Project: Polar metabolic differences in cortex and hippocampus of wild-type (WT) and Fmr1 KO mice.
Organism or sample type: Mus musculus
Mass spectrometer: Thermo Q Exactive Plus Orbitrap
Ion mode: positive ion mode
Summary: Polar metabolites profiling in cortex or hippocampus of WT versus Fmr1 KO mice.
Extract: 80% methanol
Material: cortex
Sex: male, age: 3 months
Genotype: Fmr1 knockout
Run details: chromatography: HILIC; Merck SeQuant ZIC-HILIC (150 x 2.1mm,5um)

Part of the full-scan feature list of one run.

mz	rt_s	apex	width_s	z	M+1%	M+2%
813.076	857	9.6e4	19	-	-	-
146.081	857	5.0e4	28	-	-	-
884.524	858	1.2e5	13	-	-	-
884.788	860	1.7e5	41	-	-	-
988.937	860	1.1e5	34	-	-	-
203.007	860	5.7e4	10	-	-	-
884.577	861	2.2e5	34	-	-	-
182.165	861	5.2e4	9	-	-	-
762.447	863	6.2e4	9	-	-	-
158.083	866	9.1e4	28	-	-	-
186.944	866	5.0e4	9	-	-	-
241.180	866	4.9e4	15	-	-	-
212.085	866	4.3e4	6	-	-	-
884.681	867	1.9e5	10	-	-	-
202.922	867	4.6e4	9	-	-	-
884.892	869	1.4e5	32	-	-	-
884.998	870	7.1e4	25	-	-	-
193.095	870	5.6e4	18	-	-	-
934.108	872	1.3e5	26	-	-	-
188.130	872	4.7e4	26	-	-	-
137.046	872	4.1e4	9	-	-	-
94.066	873	5.7e4	15	-	-	-
156.138	873	5.7e4	22	-	-	-
102.055	873	4.8e4	19	-	-	-
95.050	873	4.2e4	10	-	-	-
933.495	875	1.3e5	25	2	163	-
840.547	875	6.2e4	10	-	-	-
256.263	875	6.2e4	39	-	-	-
72.045	875	5.3e4	26	-	-	-
114.055	875	5.1e4	29	-	-	-
217.107	875	4.3e4	7	-	-	-
172.133	876	5.5e4	44	-	-	-
176.961	876	4.5e4	13	-	-	-
884.524	879	1.3e5	31	-	-	-
162.929	880	5.3e4	75	-	-	-
297.242	880	4.4e4	10	-	-	-
761.196	882	6.7e4	12	-	-	-
811.871	882	5.7e4	12	-	-	-
112.087	883	5.2e4	15	-	-	-
83.050	883	4.8e4	23	-	-	-
934.163	886	1.0e5	19	-	-	-
811.941	886	7.4e4	12	-	-	-
157.170	886	4.5e4	29	-	-	-
840.649	889	7.2e4	12	-	-	-
932.827	892	9.0e4	18	-	-	-
94.066	895	6.9e4	10	-	-	-
125.038	895	5.1e4	53	-	-	-
112.095	895	4.4e4	13	-	-	-
95.050	896	5.5e4	10	-	-	-
148.060	898	5.1e4	19	-	-	-
160.170	898	4.0e4	9	-	-	-
113.071	899	5.4e4	15	-	-	-
934.108	901	1.1e5	10	-	-	-
188.130	901	4.2e4	20	-	-	-
158.083	902	8.8e4	20	-	-	-
159.075	902	5.0e4	12	-	-	-
203.007	902	4.4e4	12	-	-	-
75.056	905	5.0e4	28	-	-	-
217.107	905	4.4e4	31	-	-	-
840.448	907	1.3e5	16	-	-	-
182.165	907	4.4e4	9	-	-	-
934.052	910	1.2e5	19	-	-	-
72.045	911	6.0e4	63	-	-	-
170.117	911	4.3e4	10	-	-	-
884.787	913	1.0e5	31	-	-	-
884.473	913	8.5e4	10	-	-	-
120.081	913	4.6e4	28	-	-	-
840.348	914	1.1e5	13	-	-	-
988.348	915	6.1e4	10	-	-	-
142.123	918	6.2e4	101	-	-	-
212.164	918	4.5e4	10	-	-	-
212.105	918	4.1e4	23	-	-	-
148.060	920	5.0e4	20	-	-	-
212.085	920	4.7e4	53	-	-	-
139.050	920	4.6e4	29	-	-	-
932.829	921	8.7e4	23	-	-	-
96.958	921	5.4e4	95	-	-	-
988.408	923	1.3e5	23	-	-	-
219.174	923	5.0e4	32	-	-	-
188.130	924	5.1e4	34	-	-	-
240.142	926	4.6e4	22	-	-	-
106.087	926	4.4e4	10	-	-	-
139.075	927	4.3e4	16	-	-	-
232.169	929	4.2e4	16	-	-	-
884.576	930	1.0e5	12	-	-	-
159.075	930	4.5e4	9	-	-	-
933.996	932	1.1e5	23	-	-	-
884.524	932	9.3e4	50	-	-	-
111.117	932	4.3e4	22	-	-	-
209.069	932	4.2e4	19	-	-	-
253.216	933	4.8e4	10	-	-	-
145.133	933	4.8e4	9	-	-	-
122.071	933	4.5e4	9	-	-	-
286.237	934	6.6e4	110	-	-	-
95.050	934	4.8e4	19	-	-	-
81.070	936	4.6e4	54	-	-	-
153.091	936	3.8e4	16	-	-	-
988.465	937	1.6e5	18	-	-	-
255.232	937	4.9e4	34	-	-	-
186.944	939	5.3e4	64	-	-	-
217.107	939	4.3e4	16	-	-	-
202.217	940	4.0e4	10	-	-	-
121.966	943	5.3e4	47	-	-	-
212.105	943	5.0e4	23	-	-	-
123.081	945	5.3e4	114	-	-	-
101.108	946	5.4e4	12	-	-	-
139.050	946	4.7e4	20	-	-	-
314.269	946	4.5e4	7	-	-	-
160.170	946	3.9e4	22	-	-	-
124.076	948	5.1e4	15	-	-	-
109.076	948	4.4e4	13	-	-	-
169.134	948	3.9e4	19	-	-	-
934.051	949	1.2e5	37	-	-	-
162.929	949	5.2e4	13	-	-	-
988.938	951	8.0e4	15	-	-	-
884.790	951	7.7e4	10	-	-	-
95.050	953	5.0e4	20	-	-	-
112.051	953	4.4e4	16	-	-	-
884.629	955	1.1e5	12	-	-	-
988.347	956	7.4e4	29	-	-	-
114.055	956	6.0e4	67	-	-	-
884.576	958	1.6e5	18	-	-	-
884.473	958	9.3e4	9	-	-	-
988.997	958	7.9e4	9	-	-	-
232.169	959	5.1e4	29	-	-	-
988.820	961	1.2e5	32	-	-	-
159.075	964	6.6e4	13	-	-	-
219.174	964	4.0e4	13	-	-	-
212.105	967	4.9e4	15	-	-	-
170.117	968	4.3e4	9	-	-	-
160.170	972	5.8e4	7	-	-	-
188.130	972	4.9e4	19	-	-	-
840.350	974	7.8e4	12	-	-	-
186.944	977	4.2e4	10	-	-	-
884.577	978	1.2e5	9	-	-	-
162.929	980	4.4e4	15	-	-	-
933.550	983	4.3e4	10	-	-	-
